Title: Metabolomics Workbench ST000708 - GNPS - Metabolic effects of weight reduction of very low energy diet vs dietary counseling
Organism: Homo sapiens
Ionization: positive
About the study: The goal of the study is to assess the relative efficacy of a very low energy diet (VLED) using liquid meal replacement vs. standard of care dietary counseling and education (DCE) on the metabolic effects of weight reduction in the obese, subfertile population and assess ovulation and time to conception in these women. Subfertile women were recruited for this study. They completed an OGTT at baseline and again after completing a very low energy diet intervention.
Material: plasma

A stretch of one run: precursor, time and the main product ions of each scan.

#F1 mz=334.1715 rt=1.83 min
(334.1702 100)
(281.2503 9)
(161.1481 7)
(263.2362 2)
(138.0215 2)

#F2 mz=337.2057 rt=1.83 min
(319.1971 100)
(216.9501 10)
(225.0443 7)
(170.9950 6)
(124.9891 6)
(279.0897 6)
(249.2386 6)
(239.0568 5)
(333.1296 5)
(319.2307 5)
(319.2931 5)
(139.0060 5)
(127.0827 4)
(209.1553 4)

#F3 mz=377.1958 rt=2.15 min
(377.1989 100)
(295.1948 50)
(256.9653 40)
(321.0327 5)
(317.1893 5)
(317.0203 4)
(336.2217 3)
(313.2139 2)
(319.1913 2)
(214.9535 2)
(98.9741 2)

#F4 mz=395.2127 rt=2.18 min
(313.1672 100)
(354.1908 48)
(156.9817 21)
(395.2172 19)
(173.0107 18)
(170.9906 11)
(335.1899 9)
(122.9729 8)
(354.2232 8)
(295.1913 8)
(199.0151 7)
(378.3391 7)
(243.0929 6)
(185.0098 6)

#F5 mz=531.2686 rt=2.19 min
(531.2717 100)
(119.0848 39)
(133.0662 12)
(289.1457 11)
(411.1851 10)
(472.3126 8)
(469.3214 8)
(513.3226 7)
(342.3081 7)
(307.1146 4)
(411.1681 4)
(243.1046 4)
(145.1012 4)
(513.3933 3)

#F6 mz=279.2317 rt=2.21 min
(149.0230 100)
(98.9758 79)
(159.0318 66)
(201.0470 54)
(158.9963 42)
(279.2314 19)
(219.0901 18)
(219.0576 13)
(205.0878 11)
(121.0280 6)
(173.0535 6)
(237.1612 5)
(95.0873 3)

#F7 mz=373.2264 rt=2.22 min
(295.1916 100)
(338.2784 43)
(264.2392 41)
(356.2954 30)
(246.2274 15)
(315.1823 15)
(271.9340 13)
(263.2357 11)
(245.2246 9)
(95.0893 9)
(356.2806 9)
(81.0693 8)
(97.1073 7)
(357.0630 7)

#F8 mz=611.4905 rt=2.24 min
(295.1934 100)
(551.4345 80)
(558.4611 10)
(611.4836 9)
(576.4732 8)
(594.4742 5)
(594.4995 4)
(313.2081 4)

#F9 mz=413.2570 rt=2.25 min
(295.1929 100)
(413.2632 87)
(353.2220 15)
(353.2659 10)
(310.1659 9)
(279.2184 9)
(396.2092 8)
(312.1664 7)
(311.1647 7)
(353.1624 5)
(312.1876 5)
(251.1034 4)

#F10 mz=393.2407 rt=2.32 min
(393.2411 100)
(149.0209 13)
(376.2695 12)
(150.0268 8)
(319.1893 8)
(151.0301 7)
(376.2451 6)
(250.1152 4)
(271.9451 3)
(310.1737 3)
(351.1996 3)
(327.2196 3)
(310.2032 3)
(308.1526 2)

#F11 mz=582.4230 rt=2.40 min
(524.3715 100)
(582.4225 18)
(441.7670 12)
(184.0732 11)
(506.3682 8)

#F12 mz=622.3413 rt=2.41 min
(622.3381 100)
(184.0718 32)
(506.2938 8)
(562.3128 8)
(459.2127 4)
(104.1068 3)
(620.4301 3)
(503.2437 2)
(562.3431 2)
(447.2351 2)
(503.2725 2)
(323.2417 1)
(124.9982 1)
(162.9496 1)

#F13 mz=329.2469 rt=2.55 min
(98.9836 100)
(329.2462 47)
(252.9979 38)
(174.9905 32)
(251.0014 22)
(176.9884 16)
(312.2059 3)

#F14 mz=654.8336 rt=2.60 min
(638.3091 100)
(637.3060 69)
(581.2415 36)
(582.2474 32)
(525.1796 10)
(526.1802 7)
(337.0225 3)
(393.0860 3)

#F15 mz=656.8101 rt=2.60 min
(637.3044 100)
(639.3152 68)
(640.3204 36)
(581.2478 32)
(656.8140 19)
(583.2395 13)
(654.3323 12)
(583.2617 9)
(525.1781 9)
(638.3087 8)
(582.2529 8)
(584.2524 6)
(527.1760 5)
(648.2960 5)

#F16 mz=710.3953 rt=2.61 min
(710.3898 100)
(637.3066 22)
(581.2475 11)
(74.0973 9)
(651.3831 4)
(650.4075 3)
(650.1340 3)
(581.2100 3)
(527.3537 3)
(651.3563 2)
(606.1768 1)
(650.4381 1)
(637.3513 1)
(659.3144 1)

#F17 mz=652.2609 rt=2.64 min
(184.0732 100)
(581.2452 62)
(637.3032 50)
(581.2246 42)
(185.0739 34)
(592.2286 25)
(525.1617 24)
(644.3110 20)
(634.3522 13)
(185.0896 11)
(525.1830 10)
(637.3579 7)

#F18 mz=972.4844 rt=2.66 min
(637.3070 100)
(654.3337 26)
(972.4781 20)
(581.2434 17)
(638.3089 7)

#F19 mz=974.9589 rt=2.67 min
(637.3060 100)
(659.2834 87)
(974.9657 63)
(654.3350 17)
(638.3072 15)
(581.2438 15)
(966.4584 5)
(639.3126 5)
(660.2866 3)

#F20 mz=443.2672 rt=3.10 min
(323.2229 100)
(443.2674 18)
(309.2102 18)
(383.2510 14)
(383.2821 6)

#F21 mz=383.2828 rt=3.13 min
(323.2240 100)

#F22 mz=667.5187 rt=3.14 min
(667.5182 100)
(309.2079 22)
(323.2254 13)
(607.4991 8)
(383.2485 4)
(665.4017 1)
(649.4993 1)
(365.2309 1)

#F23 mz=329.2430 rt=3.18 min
(329.2432 100)
(98.9844 47)
(174.9907 21)
(252.9997 21)
(176.9930 15)
(250.9984 14)
(270.1497 3)
(312.2893 2)
(57.0711 2)
(111.1288 1)

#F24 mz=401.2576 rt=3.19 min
(383.3297 100)
(341.0877 90)
(383.2419 40)
(341.1142 28)
(323.2246 28)
(149.0982 25)
(323.2140 9)

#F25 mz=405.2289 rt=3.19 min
(405.2335 100)
(323.2272 33)
(327.2918 14)
(345.3056 10)
(364.2500 8)
(345.2271 6)
(323.2581 5)
(327.2196 4)
(345.2897 3)
(71.0835 2)
(321.2712 1)

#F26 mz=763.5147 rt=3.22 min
(763.5192 100)
(727.5356 31)
(309.2094 26)
(653.5026 22)
(635.4852 18)
(401.2630 14)
(690.4598 8)
(383.2420 4)
(745.4836 4)
(479.2699 3)
(705.4318 3)
(419.2225 3)
(616.4241 3)
(635.5306 2)

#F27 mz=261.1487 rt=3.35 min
(98.9748 100)
(158.9977 23)
(160.0347 23)
(159.0322 22)
(99.9781 22)
(201.0598 21)
(140.0066 17)
(139.9998 16)
(226.1870 14)
(160.0011 14)
(139.0082 12)
(244.2117 12)
(99.0168 10)
(220.0566 10)

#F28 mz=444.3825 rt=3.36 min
(427.3761 100)
(427.3106 76)
(185.1176 71)
(315.2522 35)
(444.3840 34)
(324.2109 33)
(310.2260 17)
(297.2357 17)
(139.1331 15)
(139.1172 12)
(59.0632 8)
(121.0974 7)
(427.3401 7)
(95.0800 3)

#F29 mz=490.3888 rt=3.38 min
(490.3954 100)
(455.3446 35)
(313.2660 33)
(100.1125 27)
(455.3238 15)
(371.2632 9)
(100.1239 8)
(430.2311 5)
(83.0869 4)
(143.0672 4)
(100.1051 3)
(83.0956 1)

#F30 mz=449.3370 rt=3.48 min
(449.3381 100)
(59.0641 47)
